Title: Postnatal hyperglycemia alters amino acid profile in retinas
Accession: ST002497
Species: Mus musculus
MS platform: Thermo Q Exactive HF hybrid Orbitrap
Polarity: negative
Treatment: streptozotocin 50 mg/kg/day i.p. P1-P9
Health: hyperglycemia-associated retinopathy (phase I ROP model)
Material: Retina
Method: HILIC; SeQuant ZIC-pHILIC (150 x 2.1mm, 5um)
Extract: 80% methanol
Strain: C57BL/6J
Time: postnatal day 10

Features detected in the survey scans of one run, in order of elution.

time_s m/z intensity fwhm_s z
768 261.0283 1.1e5 13 -
768 574.9620 4.6e4 10 -
768 314.0185 4.4e4 14 -
768 92.0243 2.9e4 140 -
769 672.9394 6.1e4 9 -
769 386.9736 5.1e4 11 -
769 219.0616 4.5e4 17 -
769 770.9165 3.9e4 11 -
769 230.0145 2.9e4 26 -
769 424.9654 2.5e4 9 -
770 433.9422 1.0e5 12 -
770 531.9196 9.6e4 13 -
770 420.0212 9.4e4 11 1
770 194.8953 8.6e4 16 -
770 178.9392 5.7e4 16 -
770 455.9244 3.6e4 20 -
770 404.9839 3.3e4 9 -
770 222.8681 3.2e4 13 -
770 152.9260 3.0e4 35 -
770 176.8917 2.5e4 17 -
770 185.9013 2.4e4 12 -
770 868.8927 2.1e4 8 -
770 245.0062 2.0e4 10 -
770 292.8311 1.9e4 16 -
770 259.0125 1.8e4 13 -
772 163.0237 1.0e5 20 -
772 118.9504 1.0e5 34 -
772 629.8966 5.8e4 13 -
772 653.8423 1.9e4 16 -
773 158.9243 9.5e4 16 -
773 136.9610 6.2e4 39 -
773 239.0160 4.4e4 15 -
773 727.8749 3.4e4 8 -
773 457.8882 2.6e4 13 -
773 208.0171 2.2e4 19 -
773 392.9045 2.1e4 17 -
773 91.0388 2.1e4 30 -
773 275.0405 2.1e4 14 -
774 78.9454 8.3e4 10 -
776 586.8549 5.9e4 12 -
776 198.9170 3.0e4 42 -
776 454.9764 2.8e4 16 -
776 181.0134 2.7e4 12 -
776 601.1396 2.0e4 7 -
777 488.8773 1.6e5 16 -
777 610.8002 1.0e5 14 -
777 334.0625 3.7e4 15 -
777 187.0000 2.1e4 21 -
777 279.3456 1.8e4 16 -
779 432.8562 5.1e4 33 -
779 193.0344 4.5e4 43 -
779 194.8980 3.2e4 12 -
779 328.9678 3.1e4 18 -
779 608.8366 3.0e4 19 -
779 555.8651 2.8e4 16 -
779 632.7815 2.0e4 16 -
779 749.8562 1.9e4 11 -
780 180.9510 6.4e4 32 -
780 534.8051 3.7e4 22 -
780 351.0374 2.3e4 18 -
780 706.8141 2.1e4 8 -
780 281.2483 2.0e4 23 -
780 905.0590 2.0e4 25 -
780 353.5439 1.9e4 27 -
780 276.1098 1.8e4 20 -
780 133.8862 1.8e4 27 -
781 217.0553 9.5e4 13 2
781 510.8593 6.5e4 22 -
781 114.9798 5.5e4 16 -
781 261.0378 4.5e4 12 -
781 222.8647 3.9e4 15 -
781 431.0361 2.6e4 8 -
781 221.9834 2.4e4 12 -
781 96.9539 2.4e4 19 -
781 504.1649 1.9e4 15 -
781 365.0125 1.9e4 11 -
783 266.9674 1.4e5 16 -
783 238.9764 1.2e5 15 -
783 262.0023 1.1e5 16 -
783 237.9802 4.1e4 9 -
783 533.0961 3.7e4 11 -
783 222.8674 3.6e4 19 -
783 221.9462 3.5e4 20 -
783 651.8791 2.4e4 21 -
783 302.0643 2.1e4 12 -
783 350.9498 2.0e4 15 -
783 308.0570 1.9e4 29 -
784 274.0250 1.4e5 11 -
784 72.9919 9.3e4 12 -
784 267.0355 5.4e4 12 -
784 154.9951 3.0e4 18 -
784 89.0383 2.2e4 15 -
784 364.9442 1.9e4 20 -
784 124.0005 1.9e4 18 -
784 133.4378 1.9e4 12 -
784 461.7712 1.8e4 30 -
785 93.0178 4.2e4 49 -
785 290.9812 2.1e4 5 -
787 252.9727 4.8e4 15 -
787 308.9918 4.7e4 9 -
787 225.9842 4.0e4 13 -
787 106.0399 3.9e4 5 -
787 349.0219 3.7e4 16 -
787 91.0386 2.5e4 18 -
787 303.0120 2.5e4 15 -
787 146.0236 2.0e4 68 -
788 454.8383 3.6e4 23 -
788 532.8412 3.4e4 30 -
788 272.9470 3.0e4 22 -
788 442.0521 3.0e4 11 -
788 266.9579 2.7e4 13 -
788 386.9693 1.9e4 8 -
789 255.0747 2.1e4 19 -
791 308.9683 3.2e4 23 -
792 197.8941 2.5e4 12 -
792 194.9960 2.4e4 15 -
792 78.9707 2.1e4 5 -
793 196.8940 1.5e5 18 -
793 387.1173 7.5e4 15 -
793 165.0183 6.2e4 15 -
793 434.8638 3.7e4 41 -
793 543.0300 2.6e4 19 -
795 387.0099 9.9e4 15 1
795 356.8613 2.2e4 55 -
796 74.0235 8.1e4 106 -
796 198.0036 6.8e4 12 1
796 610.1661 3.6e4 12 -
796 316.9538 2.1e4 14 -
796 158.9430 2.1e4 22 -
796 91.0388 2.0e4 14 -
797 194.9363 1.4e5 33 -
797 352.8900 7.1e4 30 -
797 417.0203 7.0e4 14 -
797 203.0665 6.7e4 12 -
797 394.8462 2.5e4 19 -
797 174.0160 2.0e4 12 -
799 96.9855 1.1e5 6 -
799 358.9841 2.3e4 14 -
799 96.9606 2.2e4 7 -
800 535.0375 1.2e5 14 1
800 257.9839 6.0e4 13 -
800 274.1406 4.4e4 21 -
800 280.0130 4.0e4 26 -
800 601.1396 2.1e4 19 -
802 236.9021 8.4e4 26 -
802 503.1619 7.4e4 18 -
802 261.0071 5.8e4 17 -
802 133.0415 3.7e4 10 -
802 179.0129 3.6e4 9 -
802 196.0120 2.8e4 11 -
802 161.0081 2.6e4 14 -
802 283.0224 2.1e4 10 -
803 663.0254 6.6e4 14 1
803 587.0299 6.1e4 14 -
803 685.0074 5.5e4 15 1
803 336.8873 4.4e4 40 -
803 170.9959 3.7e4 33 -
803 93.0178 3.6e4 19 -
803 98.9657 3.1e4 50 -
803 328.9370 3.0e4 18 -
803 426.9138 2.6e4 13 -
803 98.9547 2.5e4 26 -
803 782.9850 2.3e4 15 -
803 256.9097 2.2e4 26 -
803 643.0258 1.9e4 8 -
805 414.0190 8.2e4 11 -
805 500.9720 7.0e4 13 -
805 279.5662 6.5e4 12 2
805 346.9475 5.4e4 20 -
805 364.0649 4.4e4 15 -
805 303.4290 4.4e4 7 -
805 564.8028 3.6e4 10 -
805 565.2865 3.2e4 13 -
805 312.9772 2.5e4 15 -
805 245.0273 2.2e4 17 -
806 304.9817 1.2e5 17 -
806 372.0517 4.0e4 11 2
806 390.9547 3.9e4 17 -
806 482.1023 2.5e4 20 -
806 706.9893 2.3e4 12 -
806 411.9955 2.0e4 17 -
806 91.0387 1.9e4 12 -
807 152.9852 1.8e5 14 -
807 161.0445 1.7e5 17 1
807 299.0146 1.6e5 19 1
807 201.0372 1.5e5 15 -
807 266.0878 1.4e5 14 1
807 394.0673 1.2e5 13 -
807 304.9912 1.1e5 18 1
807 96.9509 9.4e4 22 -
807 80.9640 7.1e4 61 -
807 415.0364 7.0e4 11 -
807 423.0222 6.1e4 13 1
807 396.9917 5.0e4 21 -
807 321.0632 4.6e4 18 -
807 285.0186 4.1e4 15 -
807 320.0749 3.7e4 15 -
807 397.0791 2.6e4 15 -
807 418.9737 2.4e4 26 -
809 263.0381 8.7e4 17 1
